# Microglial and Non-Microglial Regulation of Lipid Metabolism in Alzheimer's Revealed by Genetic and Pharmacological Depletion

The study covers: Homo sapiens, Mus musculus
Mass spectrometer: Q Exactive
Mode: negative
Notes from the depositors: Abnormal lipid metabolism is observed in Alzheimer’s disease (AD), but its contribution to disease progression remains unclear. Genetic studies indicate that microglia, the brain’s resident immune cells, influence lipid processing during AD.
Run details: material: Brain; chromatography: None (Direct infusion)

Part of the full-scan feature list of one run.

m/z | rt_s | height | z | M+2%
671.985 | 62 | 7.6e4 | - | -
583.114 | 62 | 7.5e4 | - | -
802.937 | 62 | 7.5e4 | - | -
680.070 | 62 | 7.4e4 | - | -
767.515 | 62 | 7.3e4 | - | -
669.143 | 62 | 7.3e4 | - | -
754.081 | 62 | 7.2e4 | - | -
690.092 | 62 | 7.0e4 | - | -
509.373 | 62 | 7.0e4 | - | -
856.958 | 62 | 6.9e4 | - | -
728.047 | 62 | 6.7e4 | - | -
840.945 | 62 | 6.7e4 | - | -
855.500 | 62 | 6.5e4 | - | -
798.960 | 62 | 6.4e4 | - | -
609.148 | 62 | 6.3e4 | - | -
814.911 | 62 | 6.3e4 | - | -
858.618 | 62 | 6.2e4 | - | -
887.606 | 62 | 6.1e4 | - | -
952.929 | 62 | 6.1e4 | - | -
600.069 | 63 | 6.2e4 | - | -
888.932 | 65 | 8.2e4 | - | -
789.521 | 69 | 8.2e4 | - | -
987.915 | 69 | 6.8e4 | - | -
786.523 | 73 | 4.9e5 | 1 | -
748.522 | 73 | 3.9e5 | - | -
798.554 | 73 | 2.5e5 | - | -
780.514 | 73 | 2.4e5 | - | -
822.538 | 73 | 2.1e5 | - | -
776.555 | 73 | 1.9e5 | - | -
745.554 | 73 | 1.7e5 | - | -
754.571 | 73 | 1.5e5 | - | -
743.539 | 73 | 1.2e5 | - | -
756.588 | 73 | 1.2e5 | - | -
559.950 | 73 | 1.0e5 | - | -
606.992 | 73 | 9.7e4 | - | -
850.566 | 73 | 9.6e4 | - | -
803.467 | 73 | 9.4e4 | - | -
673.076 | 73 | 9.3e4 | - | -
724.517 | 73 | 7.6e4 | - | -
838.625 | 73 | 7.6e4 | - | -
761.513 | 73 | 6.7e4 | - | -
537.477 | 73 | 5.7e5 | 1 | 33
663.054 | 73 | 4.1e5 | 1 | 77
697.015 | 73 | 4.0e5 | - | -
683.000 | 73 | 3.8e5 | - | -
635.023 | 73 | 3.5e5 | - | -
647.042 | 73 | 3.5e5 | 1 | -
711.031 | 73 | 3.4e5 | - | -
629.094 | 73 | 3.1e5 | - | -
684.996 | 73 | 3.1e5 | 1 | -
615.078 | 73 | 3.0e5 | - | -
601.062 | 73 | 2.7e5 | - | -
681.003 | 73 | 2.7e5 | 1 | -
725.046 | 73 | 2.7e5 | - | -
571.108 | 73 | 2.6e5 | - | -
668.984 | 73 | 2.6e5 | - | -
709.034 | 73 | 2.4e5 | - | -
599.065 | 73 | 2.3e5 | - | -
500.959 | 73 | 2.3e5 | - | -
691.085 | 73 | 2.2e5 | - | -
603.059 | 73 | 2.1e5 | - | -
535.461 | 73 | 2.0e5 | 1 | -
621.007 | 73 | 1.9e5 | - | -
701.009 | 73 | 1.9e5 | - | -
631.091 | 73 | 1.9e5 | - | -
573.105 | 73 | 1.8e5 | - | -
643.109 | 73 | 1.8e5 | - | -
715.025 | 73 | 1.8e5 | - | -
641.112 | 73 | 1.7e5 | - | -
587.047 | 73 | 1.6e5 | - | -
623.005 | 73 | 1.6e5 | - | -
645.126 | 73 | 1.5e5 | 1 | 75
729.040 | 73 | 1.4e5 | - | -
705.101 | 73 | 1.3e5 | - | -
639.017 | 73 | 1.3e5 | - | -
835.015 | 73 | 1.2e5 | - | -
589.044 | 73 | 1.2e5 | - | -
645.106 | 73 | 1.2e5 | - | -
880.605 | 73 | 1.1e5 | - | -
659.061 | 73 | 1.1e5 | - | -
645.045 | 73 | 1.1e5 | - | -
707.037 | 73 | 1.1e5 | - | -
551.089 | 73 | 1.1e5 | - | -
650.042 | 73 | 1.1e5 | - | -
595.133 | 73 | 9.8e4 | - | -
553.086 | 73 | 9.6e4 | - | -
611.083 | 73 | 9.5e4 | - | -
870.554 | 73 | 9.5e4 | - | -
631.029 | 73 | 9.1e4 | - | -
662.061 | 73 | 8.8e4 | - | -
826.931 | 73 | 8.7e4 | - | -
719.145 | 73 | 8.7e4 | - | -
714.031 | 73 | 8.3e4 | - | -
555.075 | 73 | 8.3e4 | - | -
683.590 | 73 | 8.2e4 | - | -
908.636 | 73 | 8.0e4 | - | -
638.024 | 73 | 7.5e4 | - | -
731.980 | 73 | 7.3e4 | - | -
926.927 | 73 | 7.2e4 | - | -
776.545 | 73 | 7.0e4 | - | -
724.053 | 73 | 7.0e4 | - | -
902.597 | 73 | 6.8e4 | - | -
607.151 | 73 | 6.8e4 | - | -
533.233 | 73 | 6.6e4 | - | -
628.100 | 73 | 6.3e4 | - | -
636.953 | 74 | 1.1e5 | - | -
784.482 | 74 | 8.5e4 | - | -
633.087 | 74 | 8.2e4 | - | -
760.011 | 74 | 7.8e4 | - | -
661.531 | 74 | 7.6e4 | - | -
563.108 | 74 | 6.6e4 | - | -
844.939 | 74 | 6.1e4 | - | -
701.411 | 75 | 8.2e4 | - | -
767.093 | 76 | 9.5e4 | - | -
955.926 | 76 | 8.2e4 | - | -
581.430 | 76 | 6.2e4 | - | -
551.457 | 76 | 6.2e4 | - | -
676.076 | 76 | 6.1e4 | - | -
666.055 | 76 | 7.6e4 | - | -
613.081 | 77 | 2.7e5 | - | -
627.096 | 77 | 2.3e5 | - | -
712.034 | 77 | 1.1e5 | - | -
652.949 | 77 | 8.7e4 | - | -
652.039 | 77 | 8.5e4 | - | -
569.099 | 77 | 7.8e4 | - | -
987.915 | 77 | 6.8e4 | - | -
692.089 | 77 | 6.5e4 | - | -
689.088 | 78 | 1.6e5 | - | -
565.104 | 78 | 1.3e5 | - | -
695.079 | 78 | 9.0e4 | - | -
573.327 | 78 | 8.3e4 | - | -
682.473 | 78 | 7.3e4 | - | -
669.988 | 78 | 6.9e4 | - | -
563.107 | 78 | 6.6e4 | - | -
699.012 | 78 | 3.4e5 | - | -
653.033 | 78 | 1.5e5 | - | -
787.038 | 78 | 1.5e5 | - | -
748.985 | 78 | 1.5e5 | - | -
667.048 | 78 | 1.4e5 | - | -
581.117 | 78 | 1.4e5 | - | -
852.934 | 78 | 1.0e5 | - | -
686.950 | 78 | 9.7e4 | - | -
726.050 | 78 | 9.0e4 | - | -
784.946 | 78 | 8.3e4 | - | -
757.071 | 78 | 8.3e4 | - | -
752.941 | 78 | 8.2e4 | - | -
888.933 | 78 | 7.9e4 | - | -
764.998 | 78 | 7.2e4 | - | -
842.944 | 78 | 7.0e4 | - | -
740.065 | 78 | 6.9e4 | - | -
799.057 | 78 | 6.9e4 | - | -
953.834 | 78 | 6.8e4 | - | -
736.966 | 78 | 6.8e4 | - | -
625.002 | 78 | 6.5e4 | - | -
717.964 | 78 | 6.4e4 | - | -
639.115 | 78 | 6.3e4 | - | -
585.050 | 79 | 1.5e5 | - | -
579.120 | 79 | 1.5e5 | - | -
707.098 | 79 | 1.2e5 | - | -
620.942 | 79 | 1.1e5 | - | -
670.939 | 79 | 9.4e4 | - | -
642.941 | 79 | 8.7e4 | - | -
573.031 | 79 | 8.5e4 | - | -
786.846 | 79 | 8.4e4 | - | -
619.072 | 79 | 8.2e4 | - | -
852.838 | 79 | 8.1e4 | - | -
762.008 | 79 | 7.5e4 | - | -
601.494 | 79 | 7.3e4 | - | -
682.006 | 79 | 7.3e4 | - | -
870.553 | 79 | 7.1e4 | - | -
839.008 | 79 | 6.3e4 | - | -
583.053 | 79 | 6.1e4 | - | -
776.546 | 81 | 8.6e4 | - | -
737.485 | 81 | 6.4e4 | - | -
825.498 | 82 | 6.1e4 | - | -
848.650 | 83 | 8.4e4 | - | -
866.651 | 83 | 7.8e4 | - | -
881.514 | 84 | 6.3e4 | - | -
572.108 | 85 | 6.5e4 | - | -
748.522 | 85 | 1.5e5 | - | -
780.553 | 86 | 7.0e4 | - | -
942.921 | 86 | 6.3e4 | - | -
784.946 | 86 | 6.1e4 | - | -
533.233 | 86 | 7.0e4 | - | -
793.529 | 87 | 6.7e4 | - | -
832.510 | 87 | 7.0e4 | - | -
761.513 | 88 | 7.7e4 | - | -
786.846 | 90 | 7.1e4 | - | -
775.930 | 90 | 8.0e4 | - | -
652.948 | 90 | 7.0e4 | - | -
633.087 | 90 | 6.5e4 | - | -
709.939 | 90 | 6.4e4 | - | -
795.566 | 91 | 6.1e4 | - | -
588.500 | 92 | 8.9e4 | - | -
888.555 | 93 | 6.7e4 | - | -
525.278 | 93 | 6.3e4 | - | -
553.086 | 94 | 6.4e4 | - | -
842.622 | 94 | 6.1e4 | - | -
817.067 | 95 | 6.8e4 | - | -
838.627 | 96 | 7.1e4 | - | -
